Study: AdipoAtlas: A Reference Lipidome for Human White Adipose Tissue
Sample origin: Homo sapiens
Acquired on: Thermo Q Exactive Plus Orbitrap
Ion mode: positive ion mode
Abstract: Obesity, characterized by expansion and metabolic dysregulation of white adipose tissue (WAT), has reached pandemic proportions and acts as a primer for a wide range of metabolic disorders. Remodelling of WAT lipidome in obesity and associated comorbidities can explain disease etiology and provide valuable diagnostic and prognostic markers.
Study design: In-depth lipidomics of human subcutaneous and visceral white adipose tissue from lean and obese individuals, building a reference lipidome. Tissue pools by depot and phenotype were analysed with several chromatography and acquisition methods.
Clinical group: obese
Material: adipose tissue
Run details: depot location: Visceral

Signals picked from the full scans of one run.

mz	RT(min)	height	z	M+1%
125.133	0.02	2.0e6	-	-
143.143	0.03	6.4e6	-	-
100.076	0.03	2.6e6	-	-
214.095	0.03	2.6e6	-	-
139.112	0.03	2.3e6	-	-
158.027	0.06	3.9e7	1	7
109.101	0.06	3.3e6	-	-
141.127	0.13	3.4e6	-	-
214.084	0.13	2.6e6	-	-
158.027	0.14	4.3e7	-	-
141.000	0.14	1.4e7	-	-
100.076	0.14	2.8e6	-	-
215.089	0.14	2.6e6	-	-
160.023	0.14	2.0e6	-	-
109.101	0.15	3.7e6	-	-
214.070	0.15	2.0e6	-	-
141.127	0.16	3.2e6	-	-
109.102	0.19	3.6e6	-	-
214.095	0.21	2.2e6	-	-
123.117	0.22	7.9e6	-	-
160.023	0.22	1.9e6	-	-
210.058	0.23	2.4e6	-	-
141.000	0.24	1.4e7	-	-
157.122	0.24	2.0e6	-	-
109.102	0.25	3.8e6	-	-
141.127	0.25	3.4e6	-	-
100.076	0.25	2.8e6	-	-
127.112	0.25	2.4e6	-	-
214.095	0.25	2.0e6	-	-
139.112	0.25	2.8e6	-	-
100.076	0.26	2.6e6	-	-
158.027	0.28	4.0e7	1	5
159.030	0.28	2.7e6	-	-
159.138	0.29	1.4e7	-	-
143.143	0.29	8.9e6	1	9
141.127	0.29	3.5e6	-	-
214.084	0.29	2.7e6	-	-
158.027	0.34	4.4e7	1	6
223.064	0.34	3.5e7	1	6
141.000	0.34	1.4e7	-	-
297.082	0.34	6.5e6	-	-
224.063	0.34	5.2e6	-	-
225.043	0.34	3.1e6	-	-
100.076	0.34	2.7e6	-	-
109.102	0.35	3.8e6	-	-
214.084	0.35	2.6e6	-	-
158.027	0.37	4.2e7	-	-
214.085	0.44	2.2e6	-	-
159.138	0.44	1.5e7	1	11
123.117	0.44	8.3e6	-	-
109.102	0.44	4.1e6	-	-
131.107	0.44	2.3e6	-	-
212.074	0.45	6.1e7	1	11
158.027	0.45	4.2e7	1	6
143.143	0.45	8.5e6	1	10
141.127	0.45	3.6e6	-	-
139.112	0.45	2.9e6	1	11
216.085	0.49	1.8e7	1	13
102.092	0.50	3.0e6	-	-
215.089	0.50	2.6e6	-	-
114.092	0.50	2.4e6	-	-
233.915	0.50	2.2e6	-	-
146.980	0.52	1.7e7	1	4
103.956	0.52	9.5e6	-	-
144.982	0.57	3.5e7	-	-
103.956	0.57	8.8e6	-	-
100.076	0.58	4.9e6	-	-
144.982	0.61	3.5e7	1	5
118.087	0.61	3.0e6	-	-
103.956	0.63	9.3e6	-	-
141.001	0.63	7.0e6	-	-
103.132	0.64	1.2e7	-	-
215.089	0.66	2.0e6	-	-
164.013	0.67	2.0e6	1	8
118.065	0.68	2.3e6	-	-
118.087	0.69	3.1e6	-	-
103.132	0.70	1.4e7	-	-
103.956	0.71	8.7e6	-	-
105.954	0.71	4.2e6	-	-
100.076	0.72	4.2e6	-	-
144.982	0.73	3.6e7	-	-
146.980	0.73	1.7e7	-	-
158.027	0.74	2.1e7	-	-
141.000	0.74	6.1e6	-	-
158.027	0.81	2.0e7	1	8
103.132	0.81	1.4e7	1	0
141.001	0.82	7.6e6	-	-
215.089	0.82	2.3e6	-	-
105.954	0.83	4.1e6	-	-
118.066	0.83	1.9e6	-	-
103.132	0.88	1.4e7	-	-
158.027	0.89	2.0e7	1	7
100.076	0.89	3.9e6	-	-
105.954	0.91	4.0e6	-	-
144.982	0.92	3.5e7	1	5
103.956	0.92	8.8e6	-	-
118.087	0.92	3.1e6	1	7
158.027	0.93	2.1e7	-	-
141.001	0.93	6.4e6	-	-
214.085	0.93	2.2e6	-	-
121.967	0.94	2.3e6	1	3
100.076	0.96	3.8e6	-	-
103.132	0.98	1.2e7	-	-
202.180	0.99	1.9e6	1	14
130.159	1.01	3.0e6	1	8
118.123	1.01	2.6e6	1	8
406.330	1.01	2.2e6	1	26
151.097	1.02	5.4e6	-	-
195.123	1.02	3.4e6	1	10
173.079	1.02	3.2e6	1	6
141.001	1.05	6.2e6	-	-
144.982	1.07	2.7e7	-	-
146.980	1.07	1.2e7	-	-
103.956	1.07	6.6e6	-	-
118.087	1.08	3.0e6	-	-
157.084	1.08	2.3e6	-	-
114.092	1.10	4.8e6	1	7
100.076	1.11	4.2e6	-	-
158.027	1.13	2.0e7	-	-
215.089	1.13	2.0e6	-	-
151.097	1.14	5.6e6	1	7
105.954	1.14	2.8e6	-	-
205.080	1.14	2.1e6	1	13
207.159	1.14	4.1e7	1	11
224.186	1.14	9.7e6	1	11
453.168	1.14	2.3e6	1	26
433.242	1.15	5.8e6	-	-
437.194	1.16	4.6e6	1	27
119.086	1.16	3.6e6	-	-
460.270	1.17	3.5e6	1	28
250.178	1.17	2.0e6	-	-
228.196	1.18	4.5e6	1	13
415.212	1.19	3.5e7	1	26
432.239	1.19	2.2e7	-	-
105.954	1.20	2.4e6	-	-
158.027	1.23	2.0e7	-	-
141.001	1.24	6.6e6	-	-
338.342	1.27	5.4e6	1	22
100.076	1.28	3.9e6	-	-
141.001	1.31	6.1e6	-	-
144.982	1.33	1.7e7	-	-
158.027	1.33	2.2e7	-	-
118.087	1.36	2.7e6	-	-
144.982	1.41	2.2e7	-	-
146.980	1.41	1.0e7	-	-
158.027	1.43	2.1e7	-	-
118.087	1.43	2.9e6	-	-
141.001	1.44	6.5e6	-	-
103.132	1.47	1.4e7	-	-
103.956	1.47	5.6e6	-	-
105.954	1.50	2.5e6	-	-
100.076	1.52	3.9e6	-	-
118.087	1.52	3.0e6	-	-
146.980	1.52	1.1e7	-	-
149.024	1.52	2.0e6	-	-
144.982	1.53	2.4e7	-	-
158.027	1.55	2.1e7	-	-
100.076	1.55	3.6e6	-	-
149.024	1.57	4.5e6	-	-
141.001	1.58	6.1e6	-	-
105.954	1.58	2.9e6	1	4
146.980	1.59	1.2e7	-	-
211.110	1.59	2.3e6	1	15
144.982	1.59	2.8e7	-	-
267.172	1.59	1.0e7	1	13
105.954	1.61	2.8e6	-	-
158.027	1.62	1.8e7	-	-
141.001	1.63	6.1e6	-	-
105.954	1.65	3.0e6	-	-
118.065	1.66	2.0e6	-	-
149.024	1.67	7.0e6	1	10
279.159	1.67	6.6e6	1	17
158.027	1.68	2.1e7	1	5
103.132	1.68	1.4e7	-	-
103.956	1.68	7.0e6	-	-
118.087	1.68	2.7e6	-	-
301.141	1.68	2.7e6	1	18
205.086	1.68	2.0e6	-	-
144.982	1.71	2.8e7	1	5
141.001	1.71	6.1e6	-	-
118.087	1.74	2.9e6	-	-
214.084	1.75	2.0e6	-	-
141.001	1.76	6.3e6	-	-
105.954	1.76	3.2e6	-	-
144.982	1.78	2.4e7	-	-
118.087	1.78	2.9e6	-	-
214.095	1.79	2.1e6	1	12
158.027	1.84	2.0e7	-	-
141.001	1.84	6.7e6	-	-
144.982	1.84	2.7e7	-	-
103.132	1.84	1.3e7	-	-
105.954	1.84	2.9e6	-	-
146.980	1.88	1.3e7	-	-
158.027	1.91	2.0e7	-	-
105.954	1.91	3.0e6	-	-
103.956	1.92	6.4e6	-	-
118.065	1.95	2.1e6	-	-
118.087	1.97	3.0e6	-	-
103.956	1.98	6.4e6	-	-
144.982	2.00	2.6e7	-	-
